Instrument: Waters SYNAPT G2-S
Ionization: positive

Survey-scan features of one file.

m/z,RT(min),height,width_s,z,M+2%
253.143,12.96,4.2e2,133,-,-
153.860,12.96,3.5e2,109,-,-
120.102,12.96,2.9e2,48,-,-
235.178,12.96,2.5e2,25,-,-
294.206,13.02,6.4e2,158,-,-
182.082,13.02,4.2e2,40,-,-
311.204,13.02,4.0e2,68,-,-
371.099,13.02,3.9e2,57,-,-
292.192,13.02,3.4e2,35,-,-
222.955,13.02,2.9e2,45,-,-
462.287,13.02,2.7e2,36,-,-
154.086,13.10,4.5e2,121,-,-
182.986,13.10,3.9e2,36,-,-
151.861,13.10,3.3e2,45,-,-
236.149,13.10,2.8e2,73,-,-
248.162,13.10,2.7e2,16,-,-
308.232,13.10,2.7e2,25,-,-
266.002,13.10,2.3e2,33,-,-
209.166,13.15,9.1e2,96,-,-
837.226,13.15,6.5e2,41,-,-
346.310,13.15,5.8e2,93,-,-
171.977,13.15,4.8e2,56,-,-
144.103,13.15,4.1e2,60,-,-
331.205,13.15,3.3e2,28,-,-
233.955,13.23,6.9e2,65,-,-
170.130,13.23,5.7e2,120,-,-
119.088,13.23,4.8e2,98,-,-
212.851,13.23,4.3e2,28,-,-
221.085,13.23,3.9e2,36,-,-
233.916,13.23,3.4e2,40,-,-
112.896,13.23,3.2e2,45,-,-
160.901,13.29,6.0e2,76,-,-
223.045,13.29,5.2e2,169,-,-
290.175,13.29,3.2e2,56,-,-
259.282,13.29,3.2e2,28,-,-
153.090,13.29,3.0e2,21,-,-
180.101,13.29,2.7e2,15,-,-
325.214,13.29,2.6e2,25,-,-
234.185,13.29,2.6e2,48,-,-
134.118,13.37,9.9e2,161,-,-
196.880,13.37,4.8e2,28,-,-
787.656,13.37,4.1e2,33,-,-
239.151,13.37,4.0e2,45,-,-
752.236,13.37,3.7e2,76,-,-
297.047,13.37,2.8e2,20,-,-
125.096,13.37,2.4e2,33,-,-
688.183,13.43,4.8e2,60,-,-
187.125,13.43,3.8e2,32,-,-
173.129,13.43,3.3e2,40,-,-
179.118,13.43,2.3e2,60,-,-
310.199,13.49,9.8e2,101,-,-
227.183,13.49,9.3e2,153,-,-
537.164,13.49,6.7e2,61,-,-
125.108,13.49,4.7e2,141,-,-
251.045,13.49,4.6e2,93,-,-
486.500,13.49,4.5e2,73,-,-
242.283,13.49,4.0e2,28,-,-
307.204,13.49,3.9e2,28,-,-
187.146,13.49,3.3e2,35,-,-
184.993,13.57,7.5e2,137,-,-
536.159,13.57,7.0e2,53,-,-
144.982,13.57,6.6e2,165,-,-
127.073,13.57,6.6e2,213,-,-
664.445,13.57,4.3e2,28,-,-
192.139,13.57,4.1e2,81,-,-
495.022,13.57,3.8e2,98,-,-
178.122,13.57,3.5e2,76,-,-
424.365,13.57,2.2e2,40,-,-
343.295,13.62,8.6e2,162,-,-
154.983,13.62,7.1e2,226,-,-
296.294,13.62,6.5e2,105,-,-
788.666,13.62,4.8e2,28,-,-
198.918,13.62,4.7e2,149,-,-
200.128,13.62,4.0e2,101,-,-
120.982,13.62,3.7e2,211,-,-
178.003,13.62,3.6e2,96,-,-
360.023,13.62,3.1e2,52,-,-
476.303,13.62,2.9e2,32,-,-
381.251,13.62,2.8e2,28,-,-
252.125,13.62,2.8e2,40,-,-
223.063,13.62,2.6e2,85,-,-
103.076,13.62,2.3e2,61,-,-
298.022,13.70,8.2e2,116,-,-
145.049,13.70,8.0e2,17,-,-
503.104,13.70,4.4e2,141,-,-
506.315,13.70,4.1e2,93,-,-
281.186,13.70,3.7e2,45,-,-
212.988,13.70,3.6e2,73,-,-
751.215,13.70,3.4e2,40,-,-
206.151,13.70,2.9e2,32,-,-
256.264,13.70,2.5e2,68,-,-
264.038,13.76,1.4e3,137,-,-
240.267,13.76,7.7e2,35,-,-
556.439,13.76,4.5e2,45,-,-
268.978,13.76,4.2e2,209,-,-
340.194,13.76,4.2e2,40,-,-
332.952,13.76,3.7e2,109,-,-
122.081,13.76,3.5e2,80,-,-
701.405,13.76,2.4e2,45,-,-
220.168,13.76,2.1e2,35,-,-
